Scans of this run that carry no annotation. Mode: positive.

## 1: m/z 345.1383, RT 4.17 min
[345.1382,100],[343.1285,1],[325.1693,1]
[301.1836,1],[283.1736,1],[281.1566,1]
[267.1765,1],[227.2233,2],[226.2201,10]
[201.0923,1],[173.0973,1],[163.0768,1]
[81.0708,1],[80.9492,2]

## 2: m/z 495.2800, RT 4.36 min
[479.2868,4],[449.2773,5],[447.3557,3]
[431.2637,3],[358.0089,2],[348.9507,3]
[299.0981,3],[288.1010,10],[274.1562,3]
[273.1483,19],[255.1398,4],[233.7504,4]
[203.1463,3],[178.1330,13],[177.1272,100]
[147.1179,3],[140.0695,5],[137.0604,3]
[111.0818,3],[107.0870,3],[104.1080,2]
[95.0868,4]

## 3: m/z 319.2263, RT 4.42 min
[302.2192,11],[301.2159,45],[274.2243,25]
[273.2210,100],[256.2144,14],[255.2106,65]
[245.2265,11],[199.1479,15],[193.1254,17]
[173.1325,11],[163.1116,14],[159.1169,10]
[151.1118,23],[149.0961,9],[147.1168,21]
[133.1029,15],[123.1170,23],[109.1016,25]
[107.0861,10],[105.0704,9],[95.0861,10]
[81.0706,12]

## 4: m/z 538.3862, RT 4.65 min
[515.3803,5],[499.3686,7],[498.3637,41]
[497.3601,100],[301.0645,4],[299.0667,6]
[147.0460,4],[140.0701,4],[121.0665,5]

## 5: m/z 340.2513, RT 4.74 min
[340.2501,22],[301.1841,6],[301.0873,2]
[137.0615,18],[136.0617,100],[135.1178,2]
[109.1028,5],[95.0868,6],[81.0712,4]
[80.9489,2]

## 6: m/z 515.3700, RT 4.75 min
[515.3730,100],[498.3073,2],[467.0844,3]
[272.2648,2],[245.1552,3],[243.0578,3]
[225.0447,3],[187.1502,2],[171.1180,2]
[163.1139,2],[157.1022,2],[145.1026,3]
[135.1180,3],[135.0814,3],[131.1633,5]
[130.1591,92],[119.0874,2],[109.1024,3]
[107.0865,4],[95.0868,4],[86.0977,3]
[81.0711,4]

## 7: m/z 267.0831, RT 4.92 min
[252.0966,45],[252.0734,2],[252.0583,2]
[251.0843,24],[250.0808,100],[237.0727,4]
[235.0612,3],[109.1014,3],[95.0860,3]
[81.0704,2]

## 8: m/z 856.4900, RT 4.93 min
[856.4926,100],[854.5315,1],[829.5164,2]
[828.5120,2],[630.2158,1],[517.4921,1]
[437.2004,2],[235.0114,1],[140.0694,1]
[121.1024,1],[109.0656,1],[107.0865,1]
[106.8979,1],[95.0864,1],[95.0503,1]

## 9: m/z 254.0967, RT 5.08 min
[254.0961,100],[237.2213,1],[219.2106,1]
[163.1502,1],[149.1325,1],[144.1745,1]
[135.1169,1],[121.1013,1],[109.1015,1]
[107.0870,1],[97.1015,1],[95.0869,1]
[83.0861,1],[81.0704,1]

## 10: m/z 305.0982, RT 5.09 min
[290.1191,4],[289.1271,21],[289.1031,19]
[289.0677,9],[288.1012,100],[288.0651,36]
[287.2411,5],[287.2053,6],[287.1477,3]
[287.1126,3],[287.0894,5],[278.1534,7]
[273.0776,3],[261.1263,6],[260.1478,7]
[246.1313,5],[217.1620,3],[121.1014,3]
[109.1016,4],[107.0871,3],[95.0859,4]
[81.0704,4]

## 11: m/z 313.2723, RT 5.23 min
[300.0688,19],[298.0814,100],[297.1335,20]
[297.0972,23],[296.0750,94],[287.1487,13]
[269.1953,26],[269.1377,21],[268.3052,16]
[257.2528,11],[225.0588,11],[187.1150,27]
[185.0993,19],[149.0620,16],[147.0827,12]
[123.1187,12],[109.1029,24],[97.1028,13]
[95.0871,40],[85.1027,29],[83.0871,20]
[81.0713,26]

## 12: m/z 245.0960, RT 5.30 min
[245.0958,100],[230.0724,1],[217.1012,1]
[202.0770,1],[199.2250,1],[198.2215,2]
[189.1130,1],[165.1133,1],[148.0867,1]
[124.0871,23]

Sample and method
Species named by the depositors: Homo sapiens
Acquired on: Q Exactive
Preparation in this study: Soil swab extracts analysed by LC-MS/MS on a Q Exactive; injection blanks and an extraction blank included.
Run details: material: soil beneath corpse left hip; time: 4 days since placement; treatment: corpse decomposition; health: pre rupture; setting: pine forest
Study: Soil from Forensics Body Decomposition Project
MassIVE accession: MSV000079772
